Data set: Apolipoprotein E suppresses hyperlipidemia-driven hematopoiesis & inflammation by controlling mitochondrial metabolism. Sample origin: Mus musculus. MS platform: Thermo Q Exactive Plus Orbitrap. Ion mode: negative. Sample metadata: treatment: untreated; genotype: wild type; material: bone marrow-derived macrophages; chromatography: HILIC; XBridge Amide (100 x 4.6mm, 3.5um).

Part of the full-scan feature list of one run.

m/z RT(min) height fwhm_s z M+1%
346.0297 3.13 2.1e5 12 - -
391.2626 3.13 2.0e5 12 - -
337.3119 3.13 1.8e5 7 - -
209.0494 3.13 1.8e5 7 - -
385.2608 3.13 1.5e5 43 - -
363.1488 3.13 1.3e5 7 - -
309.1021 3.13 1.3e5 10 - -
291.1454 3.16 1.2e6 10 - -
311.2962 3.16 9.1e5 10 - -
269.1762 3.16 8.8e5 10 - -
243.1605 3.16 8.7e5 15 - -
297.2805 3.16 7.1e5 13 - -
195.0701 3.16 6.9e5 10 - -
200.0125 3.16 5.7e5 7 - -
283.0802 3.16 5.6e5 10 - -
214.0031 3.16 4.9e5 8 - -
281.1435 3.16 4.7e5 10 - -
355.2651 3.16 4.7e5 7 - -
357.2810 3.16 4.4e5 8 - -
473.2190 3.16 4.0e5 8 - -
345.1718 3.16 3.4e5 10 - -
389.1980 3.16 3.2e5 8 - -
167.1445 3.16 2.8e5 20 - -
333.2806 3.16 2.6e5 7 - -
371.2451 3.16 2.4e5 25 - -
341.1799 3.16 2.4e5 7 - -
286.1300 3.16 2.4e5 12 - -
191.1081 3.16 2.4e5 7 - -
248.9736 3.16 2.0e5 23 - -
133.0525 3.16 1.9e5 82 - -
348.0264 3.16 1.8e5 13 - -
232.1711 3.16 1.8e5 8 - -
387.3127 3.16 1.3e5 12 - -
289.1298 3.18 1.2e6 8 - -
309.2806 3.18 1.1e6 10 1 25
307.2648 3.18 7.3e5 8 - -
373.2607 3.18 3.8e5 13 - -
308.1720 3.18 2.5e5 10 - -
359.2812 3.18 1.8e5 10 - -
434.2370 3.18 1.4e5 10 - -
210.0776 3.18 1.3e5 13 - -
421.1431 3.21 1.2e6 7 - -
365.2685 3.21 1.1e6 8 1 28
282.1354 3.21 1.0e6 8 - -
248.0204 3.21 9.4e5 10 - -
315.1819 3.21 9.3e5 11 1 21
377.2375 3.21 8.6e5 8 - -
343.2136 3.21 6.4e5 15 - -
295.2649 3.21 6.2e5 8 - -
329.1979 3.21 5.6e5 15 - -
423.1535 3.21 5.0e5 7 - -
181.0544 3.21 4.8e5 13 - -
379.2268 3.21 4.8e5 8 - -
289.1031 3.21 4.8e5 10 - -
207.1030 3.21 4.6e5 8 - -
363.2526 3.21 4.5e5 8 - -
447.1353 3.21 4.0e5 8 - -
293.1072 3.21 3.5e5 16 - -
251.0964 3.21 3.3e5 13 - -
253.0756 3.21 3.2e5 7 - -
207.1395 3.21 2.9e5 13 - -
357.2294 3.21 2.4e5 55 - -
385.2240 3.21 2.1e5 11 - -
425.2199 3.21 1.9e5 8 - -
371.2088 3.21 1.9e5 23 - -
329.2704 3.21 1.7e5 8 - -
353.3069 3.21 1.6e5 13 - -
365.2363 3.21 1.6e5 15 - -
539.5051 3.24 1.1e6 7 - -
341.2707 3.24 8.4e5 10 - -
641.4081 3.24 7.8e5 5 - -
154.0639 3.24 6.9e5 8 - -
283.2778 3.24 6.6e5 8 - -
327.1821 3.24 5.0e5 17 - -
321.1323 3.24 4.3e5 8 - -
263.1691 3.24 4.2e5 11 - -
193.0873 3.24 3.9e5 8 - -
316.2137 3.24 3.6e5 7 - -
318.9055 3.24 3.3e5 8 3 65
375.2215 3.24 3.0e5 8 - -
149.9948 3.24 3.0e5 38 - -
152.0356 3.24 2.6e5 8 - -
339.2913 3.24 2.6e5 13 - -
369.3021 3.24 2.0e5 26 - -
355.2863 3.24 1.7e5 25 - -
371.1725 3.24 1.5e5 11 - -
383.3179 3.24 1.5e5 16 - -
182.0211 3.27 1.2e6 10 - -
311.1508 3.27 6.7e5 23 - -
307.2285 3.27 5.1e5 8 - -
63.8097 3.27 4.9e5 8 - -
236.0968 3.27 4.5e5 10 - -
228.0519 3.27 3.9e5 12 - -
337.1067 3.27 3.7e5 10 - -
393.2683 3.27 2.7e5 7 - -
298.2394 3.27 2.4e5 7 - -
497.4585 3.27 2.2e5 8 - -
291.2103 3.27 2.0e5 7 - -
62.0110 3.27 1.9e5 7 - -
357.1931 3.27 1.8e5 38 - -
383.2089 3.27 1.8e5 26 - -
369.9812 3.29 1.2e6 8 - -
281.1083 3.29 1.1e6 10 - -
499.2922 3.29 1.0e6 8 - -
300.1280 3.29 7.7e5 10 - -
155.0717 3.29 7.7e5 20 - -
313.1664 3.29 7.4e5 12 - -
345.2291 3.29 7.1e5 17 1 24
311.2597 3.29 6.7e5 8 - -
327.2544 3.29 6.2e5 17 - -
497.4221 3.29 5.9e5 7 - -
235.0651 3.29 5.1e5 12 - -
167.0386 3.29 5.1e5 12 - -
331.2133 3.29 4.9e5 18 - -
325.2757 3.29 4.9e5 10 - -
461.2946 3.29 4.4e5 7 - -
491.3052 3.29 4.1e5 7 - -
357.1499 3.29 4.0e5 13 - -
329.1613 3.29 3.5e5 23 - -
391.2138 3.29 3.4e5 8 - -
303.1607 3.29 3.3e5 17 - -
499.3646 3.29 3.3e5 7 - -
255.6575 3.29 3.1e5 8 - -
359.2448 3.29 3.0e5 15 - -
339.1223 3.29 2.9e5 7 - -
349.2051 3.29 2.6e5 12 - -
371.2815 3.29 2.1e5 30 - -
515.2867 3.29 1.9e5 7 - -
341.3069 3.29 1.8e5 17 - -
369.2658 3.29 1.7e5 25 - -
319.1926 3.29 1.6e5 15 - -
419.2456 3.29 1.3e5 10 - -
225.0625 3.32 1.2e6 8 - -
249.1863 3.32 1.0e6 7 - -
251.2020 3.32 8.6e5 10 - -
313.2390 3.32 8.3e5 15 1 24
497.2758 3.32 5.9e5 8 - -
302.1435 3.32 3.9e5 8 - -
291.1971 3.32 3.9e5 7 - -
241.0396 3.32 3.3e5 7 - -
157.9013 3.32 2.7e5 15 - -
237.0809 3.32 2.2e5 15 - -
277.1582 3.32 2.2e5 7 - -
361.1876 3.32 1.9e5 13 - -
156.0054 3.32 1.9e5 35 - -
295.0863 3.32 1.7e5 43 - -
331.1561 3.32 1.6e5 12 - -
381.1938 3.32 1.5e5 15 - -
461.1828 3.35 1.1e6 8 1 31
253.1451 3.35 1.1e6 18 1 11
239.2021 3.35 1.0e6 12 - -
299.2233 3.35 8.1e5 17 1 20
287.2232 3.35 6.2e5 10 - -
323.1901 3.35 5.7e5 8 - -
213.9642 3.35 4.1e5 8 - -
325.1786 3.35 3.7e5 7 - -
168.0306 3.35 3.6e5 8 - -
327.1456 3.35 3.4e5 23 - -
305.1763 3.35 3.3e5 8 - -
511.2555 3.35 2.8e5 7 - -
339.2551 3.35 2.8e5 28 - -
299.0266 3.35 2.6e5 7 - -
337.1271 3.35 2.6e5 7 - -
431.3027 3.35 2.3e5 22 - -
383.2811 3.35 2.0e5 15 - -
485.3490 3.35 1.3e5 12 - -
367.2861 3.35 1.3e5 8 - -
289.2025 3.35 1.3e5 8 - -
181.0180 3.35 1.2e5 10 - -
291.1606 3.38 1.1e6 10 1 18
164.9003 3.38 9.2e5 12 - -
135.0454 3.38 9.0e5 13 - -
169.0874 3.38 8.4e5 13 - -
309.1745 3.38 7.6e5 8 - -
273.2075 3.38 7.3e5 10 - -
295.1897 3.38 6.0e5 10 - -
311.1630 3.38 5.2e5 8 - -
301.1299 3.38 3.0e5 35 - -
136.0168 3.38 2.3e5 7 - -
211.0980 3.38 2.3e5 26 - -
172.1427 3.38 2.1e5 12 - -
269.1319 3.38 2.1e5 7 - -
125.0973 3.38 1.9e5 7 - -
228.1328 3.38 1.8e5 28 - -
393.2315 3.38 1.7e5 23 - -
108.9021 3.38 1.6e5 15 - -
343.2288 3.38 1.5e5 12 - -
148.9067 3.40 1.2e6 7 - -
362.1729 3.40 8.8e5 8 - -
285.1348 3.40 8.6e5 25 1 19
323.1497 3.40 5.2e5 17 - -
237.1863 3.40 5.2e5 13 - -
339.1823 3.40 4.4e5 18 - -
223.0650 3.40 4.0e5 12 - -
327.2910 3.40 3.8e5 13 - -
313.2753 3.40 3.2e5 13 - -
251.1658 3.40 2.7e5 8 - -
281.1372 3.40 2.6e5 7 - -
463.0278 3.40 2.2e5 7 - -
321.2442 3.40 2.0e5 8 - -
313.1300 3.40 1.9e5 40 - -
351.1128 3.40 1.8e5 12 - -
333.2209 3.40 1.6e5 8 - -
74.0250 3.40 1.5e5 28 - -
197.0936 3.40 1.2e5 10 - -
235.1707 3.43 7.5e5 8 - -
180.8792 3.43 7.3e5 8 - -
367.2347 3.43 7.1e5 8 - -
378.1681 3.43 4.8e5 10 - -
297.1118 3.43 3.3e5 8 - -
156.0669 3.43 3.2e5 10 - -
277.1814 3.43 3.1e5 8 - -
155.8745 3.43 3.0e5 7 - -
357.2658 3.43 1.9e5 20 - -
113.0610 3.43 1.7e5 17 - -
157.8722 3.43 1.2e5 15 - -
103.0401 3.43 1.2e5 28 - -
297.1478 3.46 1.2e6 7 - -
281.1742 3.46 8.9e5 8 - -
249.1174 3.46 5.1e5 17 - -
365.2009 3.46 4.9e5 10 - -
323.2235 3.46 3.8e5 12 - -
267.1393 3.46 2.8e5 7 - -
330.1929 3.46 2.3e5 10 - -
242.0134 3.46 2.1e5 12 - -
355.2499 3.46 2.0e5 20 - -
99.0452 3.46 1.7e5 8 - -
153.0230 3.46 1.6e5 13 - -
158.9104 3.46 1.6e5 77 - -
383.2449 3.46 1.5e5 17 - -
68.0143 3.46 1.3e5 26 - -
105.0459 3.46 1.2e5 8 - -
453.1332 3.46 1.2e5 10 - -
363.2033 3.46 1.1e5 10 - -
271.1919 3.49 1.2e6 18 1 17
247.8102 3.49 9.4e5 10 - -
360.7155 3.49 8.0e5 15 - -
362.7151 3.49 7.2e5 17 - -
328.2321 3.49 6.5e5 7 - -
233.1551 3.49 5.9e5 12 - -
223.1707 3.49 5.8e5 17 - -
221.1222 3.49 5.0e5 13 - -
295.2284 3.49 4.4e5 18 - -
249.8084 3.49 4.2e5 8 - -
443.6448 3.49 4.2e5 7 - -
319.2285 3.49 4.2e5 20 - -
339.1462 3.49 3.7e5 10 - -
351.2162 3.49 3.6e5 7 - -
367.1902 3.49 3.3e5 7 - -
305.1893 3.49 3.0e5 12 - -
341.2343 3.49 3.0e5 22 - -
433.3332 3.49 2.6e5 7 - -
325.2391 3.49 2.5e5 26 - -
293.2126 3.49 2.4e5 17 - -
251.0599 3.49 2.2e5 28 - -
158.0098 3.49 2.1e5 12 - -
363.1821 3.49 1.7e5 10 - -
347.2086 3.49 1.5e5 25 - -
277.2025 3.49 1.3e5 18 - -
210.9320 3.49 1.1e5 12 - -
317.1977 3.52 5.6e5 26 - -
405.6728 3.52 4.3e5 7 - -
309.1925 3.52 4.1e5 8 - -
327.2185 3.52 3.7e5 22 - -
309.2071 3.52 3.3e5 26 - -
283.1323 3.52 2.9e5 8 - -
304.7710 3.52 1.6e5 7 - -
332.2084 3.52 1.6e5 10 - -
217.8363 3.54 1.2e6 10 - -
193.0909 3.54 5.1e5 8 - -
196.0112 3.54 4.6e5 7 - -
281.1436 3.54 3.7e5 7 - -
287.1059 3.54 3.7e5 8 - -
191.0849 3.54 2.2e5 7 - -
349.1666 3.54 1.6e5 22 - -
291.2181 3.54 1.3e5 12 - -
193.0544 3.54 1.1e5 10 - -
224.8039 3.57 7.6e5 13 - -
571.1677 3.57 5.5e5 8 - -
315.7348 3.57 2.8e5 10 - -
241.0722 3.57 2.7e5 10 - -
343.1408 3.57 2.6e5 12 - -
213.0233 3.57 2.6e5 10 - -
281.1064 3.57 2.4e5 10 - -
286.1664 3.57 1.9e5 12 - -
158.0462 3.57 1.3e5 13 - -
277.1119 3.57 1.1e5 13 - -
219.1394 3.60 6.1e5 7 - -
209.1551 3.60 4.7e5 26 - -
315.2297 3.60 4.0e5 7 - -
852.6213 3.60 3.7e5 8 1 51
239.1084 3.60 2.8e5 7 - -
477.1777 3.60 2.6e5 18 - -
417.1567 3.60 2.2e5 15 - -
237.0442 3.60 2.0e5 8 - -
353.2330 3.60 1.9e5 20 - -
333.2079 3.60 1.8e5 15 - -
281.2125 3.60 1.6e5 25 - -
207.1064 3.60 1.2e5 10 - -
291.1737 3.60 1.2e5 8 - -
102.0197 3.60 1.1e5 25 - -
297.1713 3.63 8.4e5 10 - -
315.1608 3.63 5.1e5 13 - -
224.1661 3.63 4.9e5 7 - -
329.2342 3.63 4.3e5 40 - -
307.2051 3.63 4.1e5 12 - -
269.1165 3.63 3.3e5 8 - -
267.1969 3.63 3.0e5 20 - -
343.2499 3.63 2.4e5 46 - -
335.1509 3.63 2.0e5 8 - -
379.2168 3.63 1.7e5 8 - -
263.1867 3.63 1.3e5 13 - -
301.1460 3.63 1.3e5 11 - -
90.0280 3.63 1.2e5 12 - -
307.1563 3.63 1.0e5 15 - -
333.1719 3.63 1.0e5 12 - -
216.1689 3.65 1.2e6 8 - -
345.1480 3.65 7.2e5 12 1 23
313.2026 3.65 5.9e5 18 - -
181.9921 3.65 5.8e5 10 - -
283.1193 3.65 5.8e5 8 - -
866.5998 3.65 4.7e5 8 1 55
826.6030 3.65 4.0e5 7 - -
868.6149 3.65 3.2e5 10 1 51
295.1342 3.65 3.0e5 15 - -
265.1575 3.65 2.9e5 7 - -
339.1590 3.65 1.8e5 10 - -
353.1991 3.65 1.5e5 15 - -
261.8132 3.65 1.5e5 37 - -
227.0565 3.65 1.4e5 8 - -
259.8136 3.65 1.3e5 20 - -
385.2240 3.65 1.3e5 15 - -
263.1326 3.68 1.3e6 16 1 11
125.9003 3.68 1.2e6 18 - -
185.0282 3.68 1.1e6 12 - -
249.1138 3.68 1.0e6 8 - -
311.2234 3.68 9.9e5 15 1 21
840.5845 3.68 6.9e5 10 1 53
205.1237 3.68 5.1e5 10 - -
748.5361 3.68 4.8e5 8 1 41
127.8976 3.68 4.4e5 18 - -
141.0924 3.68 4.2e5 10 - -
297.1350 3.68 3.0e5 43 - -
341.1978 3.68 2.6e5 25 - -
750.5503 3.68 2.1e5 7 - -
262.1301 3.68 2.0e5 8 - -
277.1581 3.68 1.8e5 8 - -
261.1498 3.68 1.6e5 12 - -
329.1531 3.71 9.5e5 7 - -
87.0455 3.71 6.8e5 10 - -
236.1058 3.71 5.8e5 7 - -
221.1550 3.71 5.1e5 8 - -
115.0038 3.71 3.1e5 8 - -
844.6146 3.71 1.8e5 7 - -
143.0353 3.71 1.7e5 10 - -
225.0081 3.71 1.2e5 7 - -
286.1744 3.71 1.1e5 13 - -
235.1707 3.73 1.2e6 8 - -
137.0247 3.73 9.7e5 8 - -
214.9886 3.73 9.1e5 7 - -
157.1168 3.73 8.6e5 10 - -
315.1971 3.73 8.2e5 10 - -
188.0391 3.73 7.4e5 7 - -
199.0617 3.73 7.2e5 23 - -
253.1814 3.73 5.7e5 20 - -
156.9182 3.73 5.4e5 5 - -
306.9244 3.73 5.0e5 7 - -
253.0721 3.73 4.2e5 8 - -
327.1822 3.73 3.5e5 22 - -
818.5977 3.73 3.5e5 8 1 54
216.9855 3.73 3.2e5 7 - -
157.1149 3.73 3.1e5 8 - -
131.0352 3.73 3.1e5 13 - -
193.1238 3.73 2.9e5 7 - -
210.1504 3.73 2.7e5 7 - -
181.1238 3.73 2.4e5 21 - -
143.9941 3.73 2.3e5 8 - -
198.0776 3.73 2.3e5 8 - -
361.1432 3.73 2.1e5 15 - -
197.0492 3.73 2.0e5 33 - -
209.0823 3.73 1.7e5 10 - -
305.1403 3.73 1.5e5 13 - -
255.1013 3.76 9.7e5 10 - -
199.0075 3.76 9.0e5 8 - -
722.5182 3.76 7.5e5 10 1 44
325.1665 3.76 7.1e5 23 - -
139.0073 3.76 5.7e5 12 - -
253.1121 3.76 5.4e5 7 - -
790.5681 3.76 4.2e5 7 - -
393.1331 3.76 3.6e5 8 - -
159.0301 3.76 2.9e5 7 - -
325.1431 3.76 2.5e5 11 - -
816.5821 3.76 2.5e5 8 - -
361.1665 3.76 2.0e5 7 - -
225.0812 3.76 1.7e5 13 - -
165.0196 3.76 1.5e5 30 - -
160.9118 3.76 1.4e5 28 - -
299.1870 3.79 8.9e5 23 1 15
281.1187 3.79 7.4e5 7 - -
251.1657 3.79 7.1e5 13 - -
